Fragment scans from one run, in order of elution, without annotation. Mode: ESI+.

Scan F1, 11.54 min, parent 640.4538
496.332 : 100, 621.418 : 90, 505.340 : 84, 432.277 : 75, 461.295 : 74, 467.312 : 70, 447.283 : 67, 424.772 : 66, 409.275 : 66, 402.258 : 64, 482.313 : 64, 389.250 : 61, 467.808 : 59, 431.290 : 57, 533.346 : 55, 460.307 : 54, 424.280 : 52, 511.338 : 52, 525.347 : 52, 419.262 : 51, 453.297 : 51, 497.315 : 51, 468.298 : 50, 388.251 : 49, 512.339 : 49, 595.373 : 47

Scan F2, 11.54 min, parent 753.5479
706.152 : 100, 706.481 : 76, 424.275 : 75, 706.819 : 71, 117.094 : 63, 175.136 : 57, 438.290 : 56, 482.316 : 49, 709.472 : 45, 750.505 : 44, 511.335 : 43, 409.267 : 42, 505.336 : 41, 395.255 : 40, 540.357 : 40, 157.126 : 39, 186.130 : 38, 751.009 : 36, 679.456 : 36, 453.293 : 36, 511.838 : 36, 651.431 : 35, 467.311 : 35, 496.334 : 34, 482.816 : 34, 389.252 : 34, 737.501 : 33, 419.259 : 32

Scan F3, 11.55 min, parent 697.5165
117.096 : 100, 409.270 : 99, 175.137 : 94, 447.293 : 82, 389.251 : 81, 467.308 : 81, 380.251 : 79, 438.289 : 78, 496.330 : 75, 505.333 : 74, 563.378 : 72, 679.458 : 69, 233.178 : 52, 621.417 : 52, 525.351 : 51, 467.815 : 44, 157.127 : 43, 496.830 : 41, 409.771 : 39, 438.788 : 39, 351.228 : 37, 525.853 : 33, 554.372 : 33, 99.087 : 31, 380.749 : 31, 186.129 : 30, 313.200 : 29, 371.242 : 27

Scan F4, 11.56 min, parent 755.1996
706.485 : 100, 482.316 : 86, 117.095 : 85, 511.336 : 81, 706.148 : 80, 453.295 : 73, 409.271 : 69, 496.332 : 64, 709.470 : 62, 424.273 : 61, 157.126 : 59, 438.287 : 59, 447.292 : 56, 467.310 : 55, 389.254 : 54, 706.820 : 54, 395.253 : 53, 175.136 : 53, 419.262 : 53, 505.335 : 52, 737.500 : 51, 621.417 : 51, 563.375 : 50, 380.248 : 49, 569.378 : 49, 540.357 : 46, 424.774 : 45, 679.461 : 43

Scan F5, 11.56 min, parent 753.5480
706.483 : 100, 706.149 : 72, 117.096 : 68, 706.821 : 62, 409.270 : 57, 467.309 : 52, 438.290 : 49, 175.135 : 48, 482.316 : 46, 453.294 : 44, 424.273 : 44, 233.179 : 42, 419.263 : 41, 505.334 : 41, 679.458 : 38, 447.294 : 37, 737.509 : 35, 99.086 : 35, 395.255 : 35, 563.377 : 34, 651.430 : 32, 477.303 : 32, 157.125 : 31, 621.422 : 30, 709.470 : 30, 389.252 : 30, 540.355 : 30, 496.333 : 30

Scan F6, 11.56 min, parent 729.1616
706.485 : 100, 706.150 : 92, 706.820 : 69, 707.156 : 37, 725.494 : 23, 725.830 : 20, 707.489 : 15, 726.162 : 12, 726.498 : 8, 727.477 : 7, 707.827 : 6, 726.831 : 4, 711.479 : 4, 711.219 : 3, 117.096 : 3, 688.953 : 3, 710.981 : 3, 711.723 : 2, 226.952 : 2, 679.452 : 2, 526.843 : 2, 725.164 : 2

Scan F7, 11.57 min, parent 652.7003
380.248 : 100, 226.954 : 90, 496.331 : 89, 117.095 : 83, 496.832 : 79, 554.371 : 76, 409.271 : 72, 583.895 : 71, 157.125 : 70, 409.774 : 69, 438.791 : 67, 447.288 : 64, 389.250 : 64, 438.287 : 62, 489.318 : 62, 525.852 : 61, 467.314 : 61, 505.332 : 59, 460.306 : 59, 525.353 : 58, 643.419 : 58, 621.409 : 56, 614.400 : 55, 527.328 : 54, 612.921 : 52, 625.376 : 47, 555.376 : 46, 650.422 : 45

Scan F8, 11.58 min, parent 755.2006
482.314 : 100, 453.293 : 95, 706.483 : 82, 117.096 : 80, 424.274 : 79, 467.309 : 78, 706.820 : 78, 496.333 : 77, 737.502 : 69, 175.135 : 69, 438.290 : 65, 511.336 : 65, 447.291 : 65, 419.262 : 64, 409.270 : 61, 706.155 : 61, 540.356 : 60, 679.463 : 59, 389.251 : 58, 505.334 : 58, 621.415 : 57, 525.354 : 53, 99.084 : 51, 651.431 : 51, 395.253 : 50, 366.231 : 49, 482.820 : 48, 709.469 : 47

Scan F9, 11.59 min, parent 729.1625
706.486 : 100, 706.151 : 83, 706.821 : 64, 707.153 : 37, 725.830 : 35, 726.168 : 26, 725.491 : 24, 726.503 : 12, 707.492 : 10, 727.477 : 8, 726.830 : 6, 725.754 : 3, 117.097 : 3, 711.223 : 3, 706.388 : 3, 706.034 : 3, 707.824 : 3, 226.952 : 2, 689.456 : 2, 725.157 : 2, 157.107 : 2, 705.468 : 2

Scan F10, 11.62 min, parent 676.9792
674.706 : 100, 675.455 : 60, 555.361 : 58, 467.309 : 57, 117.095 : 57, 175.136 : 55, 505.335 : 48, 446.287 : 48, 417.267 : 46, 410.260 : 46, 583.398 : 45, 496.328 : 45, 613.407 : 45, 99.085 : 42, 674.950 : 41, 533.347 : 41, 381.236 : 41, 468.305 : 41, 447.290 : 40, 402.259 : 39, 403.257 : 39, 439.278 : 39, 554.372 : 38, 438.293 : 38, 621.420 : 38, 380.251 : 38, 115.080 : 38, 177.117 : 36

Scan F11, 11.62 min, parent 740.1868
489.324 : 100, 438.293 : 83, 737.501 : 82, 525.355 : 78, 447.295 : 78, 518.342 : 73, 467.309 : 71, 431.281 : 67, 117.095 : 65, 563.377 : 65, 665.443 : 60, 409.268 : 60, 433.280 : 58, 402.264 : 57, 373.239 : 56, 720.833 : 56, 679.464 : 54, 723.488 : 54, 460.304 : 53, 175.137 : 51, 621.421 : 49, 438.796 : 47, 380.251 : 47, 549.365 : 47, 157.126 : 46, 375.236 : 44, 496.829 : 43, 409.772 : 42

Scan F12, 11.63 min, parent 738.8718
736.498 : 100, 431.281 : 84, 489.325 : 77, 175.137 : 76, 447.293 : 72, 736.744 : 71, 438.289 : 70, 460.303 : 68, 389.255 : 68, 496.332 : 65, 409.270 : 64, 467.311 : 63, 679.460 : 60, 736.176 : 59, 99.086 : 58, 117.096 : 57, 737.000 : 56, 233.177 : 56, 723.486 : 55, 563.378 : 54, 735.493 : 53, 735.826 : 52, 505.339 : 50, 607.403 : 50, 157.125 : 50, 665.444 : 49, 433.278 : 48, 402.263 : 46

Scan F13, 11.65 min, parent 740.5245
467.312 : 100, 737.505 : 98, 117.095 : 78, 175.137 : 77, 489.327 : 73, 380.248 : 71, 621.426 : 71, 409.270 : 70, 431.283 : 70, 460.302 : 69, 518.345 : 69, 438.291 : 67, 447.297 : 66, 505.336 : 59, 679.461 : 57, 402.265 : 57, 563.378 : 57, 723.485 : 53, 389.255 : 50, 525.355 : 50, 373.243 : 48, 491.322 : 46, 496.336 : 43, 737.249 : 43, 433.278 : 42, 554.372 : 41, 157.125 : 41, 460.804 : 39

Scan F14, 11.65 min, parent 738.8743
438.290 : 100, 736.746 : 100, 489.326 : 90, 117.095 : 81, 723.489 : 79, 175.137 : 77, 431.284 : 74, 496.334 : 73, 736.493 : 70, 679.466 : 69, 447.298 : 67, 380.252 : 65, 460.304 : 65, 736.996 : 65, 389.254 : 65, 409.268 : 65, 467.312 : 63, 402.264 : 60, 621.423 : 58, 735.494 : 58, 115.080 : 57, 433.277 : 56, 549.367 : 55, 505.335 : 52, 518.344 : 49, 233.180 : 47, 186.129 : 46, 563.375 : 46

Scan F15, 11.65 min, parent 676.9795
175.139 : 100, 555.365 : 97, 468.301 : 90, 547.367 : 89, 497.321 : 83, 467.315 : 77, 554.378 : 75, 674.194 : 72, 584.383 : 71, 117.096 : 71, 381.236 : 70, 518.349 : 69, 496.328 : 69, 409.266 : 68, 482.319 : 67, 447.288 : 65, 519.339 : 58, 562.366 : 57, 675.451 : 57, 133.089 : 56, 504.327 : 56, 233.181 : 56, 504.828 : 56, 391.236 : 54, 144.081 : 54, 439.786 : 54, 591.389 : 54, 417.271 : 53

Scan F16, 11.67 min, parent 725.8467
706.489 : 100, 706.152 : 82, 706.824 : 52, 467.312 : 33, 496.333 : 33, 447.294 : 29, 679.460 : 28, 389.253 : 27, 409.272 : 27, 707.153 : 27, 380.250 : 25, 438.290 : 25, 525.354 : 24, 117.096 : 24, 621.421 : 22, 505.335 : 21, 351.228 : 20, 467.815 : 19, 438.788 : 18, 563.375 : 18, 496.837 : 18, 313.203 : 17, 554.375 : 15, 87.049 : 15, 186.128 : 15, 157.125 : 14, 409.770 : 14, 680.466 : 14

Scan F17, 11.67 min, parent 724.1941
721.164 : 100, 720.830 : 68, 721.495 : 61, 706.488 : 56, 706.152 : 49, 721.836 : 38, 467.313 : 33, 706.823 : 32, 563.381 : 30, 496.331 : 28, 679.465 : 27, 554.373 : 26, 447.293 : 25, 438.291 : 25, 117.095 : 24, 505.334 : 22, 409.268 : 22, 380.248 : 20, 621.418 : 20, 438.795 : 19, 175.136 : 19, 722.485 : 18, 525.354 : 18, 186.127 : 17, 157.126 : 16, 389.251 : 16, 496.835 : 15, 87.048 : 15

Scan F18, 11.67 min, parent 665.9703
665.961 : 100, 663.450 : 84, 409.273 : 58, 467.310 : 45, 583.393 : 44, 496.331 : 42, 475.309 : 42, 533.354 : 42, 158.968 : 41, 649.426 : 40, 226.957 : 39, 417.268 : 39, 663.695 : 38, 555.374 : 36, 468.301 : 36, 540.863 : 35, 175.136 : 34, 591.389 : 34, 554.368 : 33, 453.301 : 32, 117.094 : 31, 505.341 : 31, 663.944 : 31, 215.147 : 31, 389.253 : 30, 410.267 : 30, 438.287 : 30, 519.332 : 30

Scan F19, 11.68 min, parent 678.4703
676.964 : 100, 489.323 : 42, 117.095 : 41, 467.311 : 40, 584.383 : 36, 496.331 : 36, 460.301 : 35, 482.319 : 35, 175.137 : 33, 439.280 : 33, 431.279 : 33, 612.417 : 31, 497.322 : 31, 675.452 : 31, 381.233 : 31, 642.431 : 30, 555.366 : 30, 409.267 : 30, 410.262 : 29, 417.269 : 29, 505.337 : 29, 468.302 : 29, 563.373 : 28, 547.366 : 28, 402.260 : 27, 525.354 : 27, 490.314 : 26, 351.227 : 26

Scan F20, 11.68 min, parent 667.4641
665.958 : 100, 533.352 : 31, 226.957 : 30, 475.308 : 25, 496.330 : 24, 409.272 : 24, 583.395 : 22, 504.329 : 22, 446.287 : 21, 447.287 : 21, 87.051 : 21, 117.095 : 21, 389.257 : 20, 439.285 : 20, 438.288 : 20, 621.417 : 19, 489.318 : 19, 417.270 : 18, 467.315 : 18, 519.337 : 18, 554.376 : 18, 175.137 : 18, 612.421 : 17, 467.814 : 17, 504.830 : 17, 445.288 : 17, 446.790 : 16, 482.316 : 16

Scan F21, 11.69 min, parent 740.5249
431.283 : 100, 737.501 : 98, 447.294 : 93, 460.305 : 87, 467.313 : 87, 496.331 : 87, 117.096 : 84, 438.291 : 83, 723.489 : 83, 402.261 : 80, 409.271 : 80, 505.335 : 80, 489.326 : 76, 518.348 : 74, 563.377 : 68, 621.420 : 68, 665.449 : 67, 525.353 : 65, 547.367 : 64, 491.320 : 62, 389.254 : 62, 433.280 : 61, 380.247 : 60, 373.241 : 60, 99.085 : 59, 175.137 : 59, 607.403 : 59, 679.457 : 58

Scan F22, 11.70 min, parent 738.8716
117.095 : 100, 447.296 : 96, 438.292 : 93, 736.741 : 92, 467.311 : 89, 489.325 : 88, 431.281 : 82, 409.268 : 77, 460.303 : 76, 496.331 : 75, 723.489 : 73, 402.262 : 71, 679.462 : 71, 175.136 : 70, 736.996 : 70, 563.376 : 68, 736.491 : 67, 380.247 : 66, 518.345 : 63, 547.361 : 62, 607.403 : 61, 433.280 : 61, 389.254 : 58, 621.421 : 57, 665.444 : 56, 491.321 : 54, 505.338 : 54, 525.356 : 50

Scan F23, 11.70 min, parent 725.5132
467.312 : 100, 438.293 : 83, 447.294 : 76, 679.463 : 73, 409.270 : 70, 389.254 : 68, 706.154 : 68, 496.332 : 62, 117.095 : 54, 380.248 : 54, 525.354 : 53, 706.489 : 53, 505.338 : 52, 621.416 : 51, 496.834 : 51, 554.375 : 46, 175.137 : 44, 563.379 : 44, 467.814 : 41, 438.795 : 40, 186.129 : 34, 583.396 : 30, 157.109 : 30, 525.854 : 30, 706.827 : 29, 157.125 : 27, 583.897 : 27, 331.213 : 24

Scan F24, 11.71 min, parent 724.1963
721.162 : 100, 467.313 : 99, 447.296 : 99, 505.336 : 93, 117.095 : 84, 438.292 : 82, 389.254 : 80, 621.421 : 78, 496.333 : 73, 721.496 : 71, 563.378 : 70, 175.138 : 70, 679.464 : 69, 409.268 : 66, 380.249 : 59, 525.356 : 58, 720.829 : 54, 496.831 : 52, 233.179 : 51, 438.794 : 48, 706.490 : 48, 554.372 : 46, 157.125 : 45, 467.814 : 41, 371.246 : 39, 186.129 : 39, 706.152 : 38, 525.857 : 38

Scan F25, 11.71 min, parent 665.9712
226.954 : 100, 663.437 : 99, 496.332 : 95, 525.353 : 86, 554.379 : 73, 663.690 : 70, 475.310 : 67, 533.352 : 67, 409.264 : 65, 447.295 : 61, 525.855 : 59, 158.969 : 56, 504.330 : 55, 417.262 : 55, 548.360 : 53, 467.308 : 53, 518.340 : 52, 438.794 : 52, 175.136 : 51, 663.939 : 51, 432.274 : 50, 374.234 : 49, 410.263 : 49, 117.095 : 48, 133.091 : 48, 438.293 : 48, 569.382 : 47, 612.411 : 47

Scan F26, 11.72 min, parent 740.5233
438.290 : 100, 737.503 : 82, 117.095 : 81, 409.271 : 77, 460.305 : 71, 467.312 : 70, 431.282 : 69, 518.344 : 67, 389.254 : 62, 447.294 : 62, 402.262 : 62, 489.324 : 62, 433.279 : 61, 679.460 : 60, 621.420 : 60, 496.331 : 57, 525.355 : 53, 723.485 : 52, 380.248 : 51, 375.237 : 50, 186.128 : 47, 491.321 : 47, 505.336 : 46, 563.377 : 45, 547.369 : 44, 665.447 : 43, 175.137 : 43, 373.241 : 42

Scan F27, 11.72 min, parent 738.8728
117.095 : 100, 489.321 : 100, 467.310 : 96, 409.269 : 96, 447.293 : 92, 438.288 : 90, 563.380 : 83, 679.462 : 81, 723.488 : 79, 518.346 : 79, 431.283 : 78, 736.994 : 78, 621.422 : 78, 736.741 : 78, 402.263 : 77, 460.304 : 77, 496.333 : 76, 736.493 : 74, 665.446 : 73, 373.243 : 72, 491.319 : 71, 505.337 : 70, 549.362 : 69, 389.249 : 67, 380.248 : 65, 175.137 : 65, 607.404 : 62, 554.373 : 59

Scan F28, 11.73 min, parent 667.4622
665.958 : 100, 525.352 : 38, 467.308 : 30, 117.096 : 29, 496.330 : 26, 583.394 : 25, 226.954 : 25, 438.291 : 24, 446.287 : 24, 409.272 : 23, 533.351 : 21, 380.246 : 20, 475.308 : 20, 497.333 : 20, 511.339 : 20, 555.370 : 20, 519.336 : 20, 554.375 : 20, 351.227 : 18, 417.270 : 18, 490.318 : 17, 613.405 : 17, 637.411 : 17, 99.085 : 17, 563.373 : 17, 591.390 : 16, 496.836 : 16, 505.333 : 15

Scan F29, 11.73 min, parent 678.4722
676.964 : 100, 467.310 : 46, 460.301 : 45, 380.247 : 44, 431.282 : 40, 438.792 : 34, 518.342 : 32, 467.816 : 31, 389.251 : 31, 402.768 : 31, 489.326 : 31, 555.366 : 31, 583.899 : 29, 613.402 : 28, 351.226 : 27, 584.378 : 27, 612.926 : 26, 468.306 : 26, 409.267 : 25, 665.453 : 25, 666.943 : 25, 226.955 : 25, 475.310 : 25, 576.387 : 25, 497.323 : 25, 496.330 : 24, 489.827 : 24, 554.876 : 24

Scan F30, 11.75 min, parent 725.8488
467.312 : 100, 409.269 : 88, 438.289 : 88, 447.295 : 86, 679.461 : 83, 496.333 : 75, 621.419 : 69, 525.354 : 65, 505.337 : 62, 389.254 : 62, 380.249 : 57, 563.377 : 56, 496.833 : 49, 117.096 : 48, 554.372 : 47, 525.854 : 44, 438.792 : 43, 467.813 : 41, 175.137 : 40, 351.230 : 35, 157.109 : 34, 409.770 : 33, 186.129 : 32, 680.463 : 31, 313.200 : 31, 380.751 : 30, 554.874 : 27, 99.085 : 27

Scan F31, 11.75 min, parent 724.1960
438.291 : 100, 447.294 : 89, 467.312 : 83, 563.377 : 82, 409.269 : 80, 621.419 : 74, 505.335 : 74, 496.330 : 67, 679.462 : 64, 389.253 : 58, 380.249 : 55, 525.354 : 51, 117.095 : 50, 186.128 : 46, 467.812 : 42, 438.790 : 41, 554.373 : 40, 175.137 : 40, 496.835 : 37, 233.178 : 33, 525.855 : 32, 409.771 : 31, 680.464 : 30, 380.748 : 28, 554.876 : 28, 583.397 : 27, 313.200 : 23, 351.228 : 23

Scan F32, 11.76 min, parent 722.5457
438.289 : 100, 409.269 : 95, 467.310 : 91, 496.332 : 88, 447.294 : 85, 389.254 : 75, 380.250 : 75, 679.462 : 70, 505.336 : 68, 563.377 : 68, 525.353 : 68, 621.419 : 64, 554.373 : 61, 117.096 : 54, 467.812 : 48, 175.137 : 48, 496.833 : 47, 409.771 : 45, 583.395 : 44, 525.857 : 44, 438.792 : 41, 313.201 : 38, 371.244 : 31, 186.128 : 30, 157.127 : 29, 380.750 : 29, 554.876 : 28, 622.425 : 28

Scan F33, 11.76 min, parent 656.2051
417.269 : 100, 117.097 : 85, 89.065 : 81, 533.362 : 78, 525.351 : 76, 438.290 : 75, 453.300 : 72, 467.310 : 72, 569.381 : 71, 621.415 : 69, 482.320 : 69, 562.368 : 66, 216.925 : 64, 395.756 : 61, 226.956 : 60, 598.405 : 57, 395.247 : 56, 489.327 : 53, 133.091 : 52, 490.311 : 52, 497.322 : 52, 388.744 : 50, 424.269 : 50, 583.382 : 49, 511.342 : 48, 593.388 : 48, 175.137 : 47, 409.274 : 47

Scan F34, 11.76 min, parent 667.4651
665.960 : 100, 554.374 : 27, 438.292 : 27, 467.310 : 23, 496.331 : 23, 496.832 : 23, 447.294 : 22, 621.420 : 22, 525.359 : 21, 431.277 : 21, 475.310 : 19, 226.956 : 18, 417.264 : 18, 409.268 : 18, 175.138 : 17, 505.334 : 16, 389.251 : 16, 555.371 : 16, 446.293 : 15, 482.314 : 15, 612.419 : 15, 117.096 : 15, 453.300 : 14, 554.884 : 14, 490.314 : 14, 158.968 : 14, 409.770 : 14, 562.363 : 14

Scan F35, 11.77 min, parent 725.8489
467.311 : 100, 438.290 : 92, 409.268 : 85, 447.295 : 77, 621.418 : 71, 679.461 : 69, 525.353 : 65, 496.331 : 64, 505.336 : 64, 389.251 : 62, 380.248 : 53, 554.374 : 48, 563.377 : 46, 467.812 : 45, 117.096 : 44, 496.833 : 40, 409.770 : 40, 438.792 : 39, 186.128 : 32, 175.137 : 31, 583.396 : 31, 525.856 : 30, 554.876 : 28, 351.230 : 27, 371.244 : 27, 680.463 : 27, 157.126 : 25, 313.201 : 24

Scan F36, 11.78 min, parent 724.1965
438.290 : 100, 496.330 : 99, 409.269 : 97, 467.312 : 96, 447.294 : 96, 505.335 : 86, 679.460 : 84, 621.418 : 82, 563.377 : 74, 525.352 : 74, 389.251 : 72, 117.095 : 64, 554.373 : 59, 380.247 : 57, 175.137 : 55, 496.836 : 51, 467.815 : 41, 409.771 : 40, 438.794 : 37, 680.466 : 35, 157.108 : 35, 351.226 : 35, 233.180 : 35, 186.127 : 33, 583.393 : 32, 525.854 : 31, 157.126 : 31, 622.425 : 30

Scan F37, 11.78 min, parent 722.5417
438.289 : 100, 496.331 : 91, 467.312 : 83, 447.294 : 83, 409.269 : 79, 389.253 : 69, 505.335 : 67, 525.352 : 65, 621.419 : 64, 679.462 : 64, 380.249 : 58, 563.377 : 58, 117.095 : 48, 467.813 : 46, 554.375 : 42, 438.792 : 40, 496.833 : 39, 175.136 : 37, 409.770 : 36, 583.394 : 35, 186.129 : 33, 233.179 : 33, 525.853 : 31, 371.242 : 30, 313.200 : 27, 680.463 : 27, 554.878 : 27, 157.126 : 26

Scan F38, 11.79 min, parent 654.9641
651.951 : 100, 651.440 : 97, 482.321 : 82, 226.956 : 75, 438.289 : 71, 446.294 : 70, 652.440 : 69, 432.280 : 69, 519.339 : 69, 511.335 : 65, 467.306 : 62, 569.383 : 62, 526.339 : 60, 388.242 : 59, 652.690 : 59, 511.842 : 58, 419.265 : 56, 468.305 : 56, 497.323 : 56, 117.097 : 54, 598.399 : 54, 409.268 : 54, 634.429 : 54, 554.373 : 52, 533.346 : 52, 175.139 : 50, 475.306 : 50, 525.856 : 50

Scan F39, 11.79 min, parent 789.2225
740.509 : 100, 740.170 : 94, 467.311 : 83, 446.282 : 82, 475.315 : 78, 417.264 : 76, 175.136 : 75, 533.349 : 75, 117.095 : 74, 438.291 : 73, 740.843 : 71, 99.085 : 66, 562.370 : 64, 504.327 : 62, 388.243 : 62, 447.293 : 62, 737.501 : 59, 157.126 : 59, 725.831 : 56, 725.504 : 55, 460.299 : 54, 380.246 : 53, 389.253 : 52, 233.179 : 49, 186.128 : 48, 115.079 : 44, 496.330 : 43, 505.335 : 42

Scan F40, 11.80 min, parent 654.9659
496.333 : 100, 525.351 : 81, 621.418 : 80, 475.305 : 65, 548.354 : 61, 389.254 : 60, 460.301 : 58, 525.852 : 57, 117.097 : 57, 467.312 : 55, 226.954 : 54, 490.317 : 54, 446.795 : 52, 598.406 : 52, 409.268 : 51, 651.948 : 51, 569.381 : 51, 133.090 : 51, 438.289 : 49, 540.359 : 48, 652.199 : 48, 99.086 : 46, 158.967 : 45, 554.375 : 45, 319.179 : 44, 431.283 : 44, 467.814 : 43, 410.257 : 42

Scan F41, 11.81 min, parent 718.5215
447.293 : 100, 117.096 : 93, 505.337 : 92, 389.252 : 90, 467.311 : 89, 563.377 : 85, 175.137 : 84, 438.291 : 83, 679.462 : 82, 409.271 : 73, 496.332 : 72, 621.421 : 72, 380.250 : 65, 714.978 : 63, 525.352 : 60, 554.375 : 52, 157.126 : 48, 233.179 : 44, 438.791 : 42, 186.127 : 38, 583.396 : 37, 371.242 : 37, 496.835 : 36, 313.200 : 36, 99.086 : 34, 715.484 : 34, 715.232 : 33, 87.050 : 32

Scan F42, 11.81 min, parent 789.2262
117.095 : 100, 740.176 : 98, 475.310 : 97, 740.510 : 97, 438.290 : 96, 175.136 : 88, 504.330 : 78, 533.347 : 75, 409.270 : 71, 562.367 : 68, 446.288 : 65, 563.381 : 60, 467.313 : 57, 463.288 : 56, 186.129 : 55, 621.411 : 55, 389.256 : 54, 417.269 : 53, 737.501 : 53, 753.500 : 53, 620.408 : 52, 233.179 : 52, 679.464 : 52, 87.050 : 50, 511.340 : 50, 359.229 : 50, 157.127 : 50, 447.293 : 50

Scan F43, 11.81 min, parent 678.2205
525.353 : 100, 467.314 : 95, 438.294 : 93, 496.331 : 66, 554.375 : 62, 675.451 : 60, 669.405 : 58, 389.256 : 55, 675.955 : 49, 175.136 : 47, 555.370 : 47, 489.323 : 45, 641.940 : 45, 563.379 : 44, 583.394 : 44, 621.417 : 43, 447.298 : 41, 402.263 : 41, 489.977 : 41, 226.954 : 38, 636.402 : 38, 663.441 : 37, 518.349 : 35, 547.371 : 35, 607.388 : 35, 233.178 : 34, 642.432 : 34

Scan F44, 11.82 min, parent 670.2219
667.199 : 100, 667.450 : 80, 666.950 : 55, 667.699 : 48, 667.949 : 22, 666.712 : 14, 656.191 : 8, 668.205 : 8, 226.954 : 8, 656.443 : 7, 666.463 : 6, 668.453 : 5, 667.121 : 4, 591.391 : 4, 655.944 : 4, 525.857 : 3, 554.376 : 3, 446.289 : 3, 389.248 : 3, 496.323 : 3, 612.418 : 3, 656.688 : 3, 667.795 : 3, 466.308 : 3, 667.284 : 3, 379.244 : 3, 641.437 : 3, 467.317 : 3

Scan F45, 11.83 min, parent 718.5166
447.294 : 100, 467.312 : 99, 505.336 : 94, 117.096 : 91, 389.252 : 84, 563.378 : 83, 438.291 : 78, 679.460 : 78, 621.421 : 68, 409.268 : 65, 175.137 : 61, 525.353 : 61, 714.979 : 60, 496.333 : 57, 380.250 : 54, 496.835 : 44, 715.229 : 44, 554.375 : 41, 233.178 : 40, 186.128 : 39, 115.080 : 36, 467.813 : 35, 157.126 : 33, 99.085 : 30, 715.476 : 30, 313.201 : 29, 438.793 : 28, 506.341 : 27

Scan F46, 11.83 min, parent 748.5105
725.836 : 100, 725.499 : 84, 726.169 : 64, 726.507 : 43, 726.836 : 15, 744.839 : 13, 745.182 : 9, 745.507 : 7, 727.176 : 5, 745.850 : 5, 726.087 : 3, 226.955 : 3, 728.748 : 3, 746.505 : 3, 744.500 : 2, 728.996 : 2

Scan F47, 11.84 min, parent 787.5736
475.310 : 100, 157.129 : 78, 417.266 : 76, 438.294 : 72, 504.330 : 66, 99.085 : 64, 621.417 : 64, 591.405 : 60, 446.288 : 58, 447.296 : 58, 175.138 : 57, 389.253 : 57, 475.816 : 56, 786.024 : 56, 117.095 : 52, 563.379 : 51, 525.354 : 51, 737.507 : 50, 533.851 : 50, 186.127 : 49, 740.506 : 49, 460.303 : 48, 467.309 : 48, 533.359 : 46, 767.514 : 46, 725.836 : 46, 133.090 : 45, 226.955 : 45

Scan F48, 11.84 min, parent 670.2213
667.199 : 100, 667.451 : 77, 666.949 : 54, 667.701 : 40, 667.951 : 21, 666.712 : 15, 668.203 : 10, 655.940 : 6, 666.467 : 6, 656.187 : 5, 656.434 : 5, 226.954 : 4, 496.335 : 4, 656.700 : 4, 612.411 : 4, 667.305 : 3, 467.309 : 3, 667.797 : 3, 667.097 : 3, 668.453 : 3, 525.353 : 3, 533.345 : 3, 453.295 : 3, 409.273 : 3, 583.386 : 3, 489.327 : 2, 467.814 : 2, 612.914 : 2

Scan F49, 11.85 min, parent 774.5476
725.837 : 100, 725.502 : 69, 726.173 : 50, 477.307 : 32, 117.095 : 28, 482.322 : 27, 679.464 : 27, 496.335 : 26, 395.252 : 26, 226.957 : 25, 175.137 : 25, 496.832 : 24, 726.501 : 23, 709.476 : 22, 447.295 : 22, 511.336 : 22, 438.291 : 21, 767.519 : 21, 409.270 : 21, 467.313 : 19, 419.269 : 19, 380.250 : 19, 525.348 : 19, 540.360 : 19, 511.837 : 18, 569.380 : 17, 621.418 : 17, 598.406 : 17

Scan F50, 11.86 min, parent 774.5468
725.497 : 100, 725.832 : 89, 726.168 : 70, 453.293 : 55, 482.318 : 55, 117.095 : 44, 726.498 : 43, 447.295 : 41, 540.359 : 39, 737.501 : 38, 438.291 : 37, 679.458 : 35, 424.275 : 35, 175.138 : 34, 525.352 : 32, 496.331 : 32, 511.335 : 31, 366.232 : 31, 467.312 : 31, 226.955 : 29, 233.175 : 29, 395.250 : 29, 389.253 : 28, 569.382 : 27, 87.050 : 27, 186.127 : 25, 438.790 : 25, 621.425 : 25

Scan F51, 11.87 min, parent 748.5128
725.833 : 100, 725.498 : 86, 726.166 : 67, 726.501 : 34, 745.175 : 17, 744.843 : 17, 726.832 : 12, 745.842 : 7, 745.503 : 6, 727.174 : 4, 703.716 : 2, 728.996 : 2, 744.500 : 2, 746.187 : 2, 226.953 : 2

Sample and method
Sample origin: Mus musculus
Acquired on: impact
Sample: time: day 49 post-infection; treatment: Trypanosoma cruzi infection (CL+Luc); infection phase: post; extract: 50% methanol; method: LC-MS C18 positive ESI, maXis Impact; health: Chagas disease (infected); latitude and longitude as deposited: 32.84 N, 117.26 W; material: feces
Accession: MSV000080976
